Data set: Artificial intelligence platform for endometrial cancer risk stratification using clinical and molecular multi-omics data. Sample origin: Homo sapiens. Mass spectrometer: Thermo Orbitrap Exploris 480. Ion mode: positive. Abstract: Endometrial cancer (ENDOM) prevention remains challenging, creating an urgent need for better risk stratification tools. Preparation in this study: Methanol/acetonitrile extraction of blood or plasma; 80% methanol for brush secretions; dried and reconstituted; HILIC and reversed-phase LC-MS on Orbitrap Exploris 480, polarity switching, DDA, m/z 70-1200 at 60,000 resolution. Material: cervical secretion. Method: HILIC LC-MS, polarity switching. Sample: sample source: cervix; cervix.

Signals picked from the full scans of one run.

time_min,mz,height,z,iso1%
0.63,553.431,2.0e6,-,-
0.63,231.171,1.9e6,-,-
0.63,153.091,1.8e6,-,-
0.63,152.107,1.4e6,-,-
0.63,142.086,1.2e6,-,-
0.63,277.227,1.2e6,-,-
0.63,612.329,1.2e6,-,-
0.64,577.372,4.4e6,-,-
0.64,642.514,4.1e6,-,-
0.64,539.415,3.9e6,-,-
0.64,421.379,3.6e6,1,32
0.64,470.368,3.3e6,-,-
0.64,237.124,3.2e6,-,-
0.64,475.351,2.9e6,-,-
0.64,156.102,2.8e6,-,-
0.64,410.275,2.6e6,-,-
0.64,237.170,2.5e6,-,-
0.64,409.378,2.3e6,-,-
0.64,564.484,2.1e6,-,-
0.64,589.492,1.9e6,-,-
0.64,269.129,1.8e6,-,-
0.64,441.368,1.8e6,-,-
0.64,167.107,1.2e6,-,-
0.64,463.389,1.1e6,-,-
0.65,268.228,3.8e6,-,-
0.65,432.347,3.4e6,-,-
0.65,635.413,3.3e6,-,-
0.65,419.363,2.5e6,-,-
0.65,306.206,2.5e6,-,-
0.65,409.342,2.2e6,-,-
0.65,415.253,2.2e6,-,-
0.65,505.421,1.7e6,-,-
0.65,355.259,1.7e6,-,-
0.65,605.488,1.7e6,-,-
0.65,742.452,1.3e6,-,-
0.66,199.144,4.4e6,-,-
0.66,198.185,4.2e6,-,-
0.66,514.395,4.0e6,-,-
0.66,352.234,3.9e6,-,-
0.66,686.540,3.8e6,-,-
